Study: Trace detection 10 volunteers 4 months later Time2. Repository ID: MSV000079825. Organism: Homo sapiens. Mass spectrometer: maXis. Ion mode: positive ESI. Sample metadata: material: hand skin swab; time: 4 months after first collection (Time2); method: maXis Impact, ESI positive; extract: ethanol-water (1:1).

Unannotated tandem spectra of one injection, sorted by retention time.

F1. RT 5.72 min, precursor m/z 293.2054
m/e | RA
291.1944 | 1.00
286.0181 | 0.67
262.1393 | 0.55
249.2326 | 0.59
237.0774 | 0.58
226.2158 | 0.57
220.1801 | 0.55
179.1053 | 0.60
175.1481 | 0.56
165.0928 | 0.71
151.1133 | 0.67
149.1299 | 0.97
99.1268 | 0.56
97.0983 | 0.60

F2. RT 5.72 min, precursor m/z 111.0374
m/e | RA
111.0409 | 0.42
103.0082 | 0.58
101.9686 | 0.47
101.8601 | 0.24
100.0112 | 1.00
98.9565 | 0.43
97.0270 | 0.95
97.0078 | 0.26
96.9611 | 0.42
91.0360 | 0.45
90.8728 | 0.17
88.0211 | 0.66
82.0225 | 0.58
79.0154 | 0.64

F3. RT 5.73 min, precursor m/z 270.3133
m/e | RA
270.3166 | 1.00
251.2097 | 0.17
245.9320 | 0.33
245.2209 | 0.30
240.2566 | 0.23
239.1196 | 0.28
237.1939 | 0.18
233.1925 | 0.28
206.9367 | 0.33
173.1206 | 0.23
159.1895 | 0.29
149.0983 | 0.26
123.1180 | 0.30
90.0550 | 0.31

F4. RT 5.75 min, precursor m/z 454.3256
m/e | RA
454.3300 | 1.00
452.4014 | 0.17
433.6855 | 0.19
432.1409 | 0.17
410.1813 | 0.21
399.1726 | 0.22
386.2593 | 0.16
238.1358 | 0.18
227.1207 | 0.16
183.9236 | 0.16
172.9399 | 0.18
164.9880 | 0.20
157.1209 | 0.19
109.0637 | 0.16

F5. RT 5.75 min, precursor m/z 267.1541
m/e | RA
267.1546 | 1.00
258.0981 | 0.26
257.1877 | 0.43
225.1515 | 0.31
225.1007 | 0.44
209.0924 | 0.31
181.0549 | 0.31
167.1475 | 0.30
165.0928 | 0.30
137.0178 | 0.14
128.0175 | 0.37
127.1116 | 0.49
99.0809 | 0.47
95.0442 | 0.35

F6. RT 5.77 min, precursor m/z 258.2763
m/e | RA
258.2791 | 1.00
249.1229 | 0.07
248.1156 | 0.07
240.2649 | 0.12
240.2230 | 0.07
239.1999 | 0.12
203.1722 | 0.12
162.9901 | 0.09
128.1438 | 0.09
117.0856 | 0.07
113.0910 | 0.06
109.0992 | 0.06
101.0583 | 0.08
95.0812 | 0.06

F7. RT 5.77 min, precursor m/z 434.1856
m/e | RA
413.1775 | 0.20
412.1829 | 0.27
411.1718 | 1.00
394.1637 | 0.28
393.1625 | 0.68
356.2834 | 0.31
355.2841 | 0.81
331.2129 | 0.58
329.1982 | 0.19
313.2029 | 0.71
287.1866 | 0.34
243.1644 | 0.37
241.1459 | 0.29
225.1536 | 0.46

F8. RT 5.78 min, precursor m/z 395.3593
m/e | RA
395.3633 | 1.00
393.2224 | 0.24
393.1599 | 0.22
377.3461 | 0.19
377.1940 | 0.21
352.1762 | 0.14
351.6705 | 0.16
296.2933 | 0.33
294.2935 | 0.24
287.1977 | 0.16
269.1786 | 0.14
198.1823 | 0.14
197.1987 | 0.26
97.0965 | 0.15

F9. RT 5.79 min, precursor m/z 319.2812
m/e | RA
319.2840 | 0.48
277.0990 | 0.23
276.1457 | 0.19
187.0682 | 0.19
175.1457 | 0.23
153.0934 | 0.20
151.0964 | 1.00
133.0838 | 0.41
128.1551 | 0.19
91.0613 | 0.18
91.0546 | 0.25
89.0813 | 0.22
89.0592 | 0.40
85.1050 | 0.24

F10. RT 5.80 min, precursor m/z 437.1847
m/e | RA
437.1882 | 1.00
435.2406 | 0.26
421.2393 | 0.18
376.2421 | 0.22
375.2528 | 0.18
357.2333 | 0.27
355.2804 | 0.57
349.2245 | 0.34
341.2740 | 0.20
269.1759 | 0.19
261.1711 | 0.21
241.1529 | 0.16
225.1502 | 0.33
223.1354 | 0.15

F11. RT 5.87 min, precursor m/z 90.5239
m/e | RA
88.0231 | 1.00
79.0152 | 0.27

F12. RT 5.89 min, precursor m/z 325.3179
m/e | RA
325.3201 | 1.00
307.3128 | 0.03
307.2674 | 0.03
281.2998 | 0.07
277.8149 | 0.03
211.0079 | 0.03
198.0644 | 0.03
187.1416 | 0.03
133.0977 | 0.03
113.0571 | 0.03
111.0829 | 0.03
98.9803 | 0.03
95.0870 | 0.04
93.0697 | 0.03

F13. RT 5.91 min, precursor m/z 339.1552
m/e | RA
339.1599 | 1.00
337.2349 | 0.06
337.1065 | 0.14
325.1702 | 0.06
322.2840 | 0.05
317.1525 | 0.06
296.2930 | 0.21
251.1597 | 0.05
217.1463 | 0.05
211.0688 | 0.06
160.9473 | 0.06
145.1014 | 0.05
142.9385 | 0.42
139.0759 | 0.06

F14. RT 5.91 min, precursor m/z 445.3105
m/e | RA
445.3151 | 1.00
443.1990 | 0.07
437.7368 | 0.03
364.3134 | 0.04
363.3112 | 0.08
314.2493 | 0.03
290.2889 | 0.03
274.2177 | 0.03
269.2246 | 0.03
259.0075 | 0.03
227.2052 | 0.03
225.1370 | 0.03
133.0820 | 0.03
89.0588 | 0.05

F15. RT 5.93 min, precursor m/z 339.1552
m/e | RA
339.1583 | 1.00
337.2466 | 0.07
337.2122 | 0.05
337.1871 | 0.05
336.7524 | 0.05
323.1887 | 0.05
296.2956 | 0.20
283.2487 | 0.05
253.1350 | 0.04
245.2184 | 0.05
178.0658 | 0.05
160.9488 | 0.05
142.9372 | 0.21
100.0685 | 0.04

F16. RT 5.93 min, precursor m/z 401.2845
m/e | RA
401.2867 | 1.00
399.3533 | 0.25
319.2900 | 0.06
306.7761 | 0.03
298.2988 | 0.03
297.3436 | 0.03
297.2986 | 0.26
296.2943 | 0.68
267.2071 | 0.03
239.2332 | 0.06
144.0796 | 0.04
137.1114 | 0.03
97.0271 | 0.03
93.0679 | 0.04

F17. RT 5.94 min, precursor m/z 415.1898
m/e | RA
393.1768 | 0.26
392.1743 | 0.32
387.2349 | 0.33
370.1693 | 0.27
369.1620 | 1.00
351.1457 | 0.49
343.8011 | 0.29
335.1874 | 0.37
326.8748 | 0.27
211.1528 | 0.26
172.9468 | 0.26
154.9276 | 0.49
137.0927 | 0.35
136.9219 | 0.37

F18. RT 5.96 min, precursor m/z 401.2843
m/e | RA
401.2862 | 0.93
399.3582 | 0.29
399.2359 | 0.10
399.1810 | 0.10
371.7122 | 0.06
370.2019 | 0.07
336.3359 | 0.07
298.2986 | 0.15
297.2970 | 0.48
296.2937 | 1.00
239.2366 | 0.09
149.1350 | 0.06
135.1121 | 0.06
97.0279 | 0.06

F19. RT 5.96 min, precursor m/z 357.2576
m/e | RA
357.2614 | 1.00
355.3677 | 0.22
340.1462 | 0.05
336.1681 | 0.06
297.2963 | 0.15
296.2939 | 0.26
269.2572 | 0.06
263.2236 | 0.05
231.0492 | 0.05
213.1673 | 0.06
196.0864 | 0.06
149.1277 | 0.05
147.1173 | 0.06
134.0685 | 0.05

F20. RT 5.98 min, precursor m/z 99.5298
m/e | RA
97.0240 | 0.42
95.9000 | 0.16
88.0222 | 1.00

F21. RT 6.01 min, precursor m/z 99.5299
m/e | RA
97.0298 | 1.00
97.0043 | 0.82
88.0213 | 0.42
88.0008 | 0.88
83.0846 | 0.68
79.0140 | 0.57

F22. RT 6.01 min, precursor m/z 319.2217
m/e | RA
319.2214 | 1.00
317.6842 | 0.14
317.2097 | 0.12
301.2196 | 0.11
297.1651 | 0.10
291.1813 | 0.09
279.1734 | 0.10
277.1818 | 0.11
242.1084 | 0.10
217.1756 | 0.13
207.0716 | 0.11
191.0112 | 0.11
181.1195 | 0.10
93.0640 | 0.12

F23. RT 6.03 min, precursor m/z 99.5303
m/e | RA
98.0085 | 0.93
97.0278 | 0.96
97.0070 | 1.00
88.0362 | 0.46
88.0175 | 0.96
80.0184 | 0.92

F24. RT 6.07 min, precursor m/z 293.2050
m/e | RA
293.2054 | 1.00
291.1972 | 0.40
277.2148 | 0.15
277.0790 | 0.25
253.1537 | 0.15
251.1311 | 0.16
247.1448 | 0.18
223.0930 | 0.14
209.0495 | 0.22
188.1558 | 0.20
181.1141 | 0.22
160.9941 | 0.17
149.0280 | 0.23
81.0669 | 0.21

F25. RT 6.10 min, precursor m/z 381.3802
m/e | RA
381.3781 | 0.70
379.2498 | 0.45
340.1631 | 0.29
339.1572 | 1.00
338.3317 | 0.38
333.7167 | 0.20
323.3199 | 0.53
322.3549 | 0.26
322.3098 | 0.80
211.1323 | 0.21
193.1185 | 0.20
144.9359 | 0.21
143.9552 | 0.18
129.0918 | 0.18

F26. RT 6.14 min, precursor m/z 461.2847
m/e | RA
461.2909 | 1.00
459.3241 | 0.21
459.2828 | 0.13
459.2567 | 0.11
452.2707 | 0.11
429.7617 | 0.10
424.2787 | 0.12
369.1564 | 0.22
351.1648 | 0.09
274.1384 | 0.09
227.1976 | 0.13
178.1559 | 0.08
133.0816 | 0.09
118.0222 | 0.10

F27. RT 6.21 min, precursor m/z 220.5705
m/e | RA
215.0227 | 0.35
214.0543 | 0.15
209.0647 | 0.69
203.1103 | 0.25
201.8297 | 0.16
197.0147 | 0.18
178.9957 | 0.21
161.0944 | 0.65
160.9896 | 0.27
159.0805 | 0.14
147.0858 | 0.14
105.0668 | 0.14
105.0323 | 1.00
97.9888 | 0.15

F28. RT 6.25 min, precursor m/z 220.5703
m/e | RA
218.0672 | 0.52
215.0215 | 0.24
211.0716 | 0.26
209.0640 | 1.00
200.0645 | 0.20
197.0127 | 0.60
188.1012 | 0.21
163.0802 | 0.62
161.1330 | 0.22
160.9880 | 0.41
150.9976 | 0.20
121.0401 | 0.21
105.0317 | 0.53
91.0570 | 0.21

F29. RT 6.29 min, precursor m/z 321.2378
m/e | RA
321.2404 | 1.00
319.2156 | 0.11
303.2169 | 0.12
281.2474 | 0.11
276.2252 | 0.09
264.2839 | 0.09
263.2352 | 0.15
253.0874 | 0.12
205.0876 | 0.13
202.9852 | 0.10
198.1879 | 0.10
137.0997 | 0.09
109.0993 | 0.09
97.1024 | 0.24

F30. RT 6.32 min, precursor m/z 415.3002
m/e | RA
415.3040 | 1.00
413.1698 | 0.02
377.2307 | 0.02
376.1839 | 0.02
371.1441 | 0.02
369.1594 | 0.03
333.3008 | 0.02
327.1898 | 0.02
311.1660 | 0.02
298.2752 | 0.02
297.2769 | 0.16
266.1537 | 0.02
177.1160 | 0.02
136.9178 | 0.02
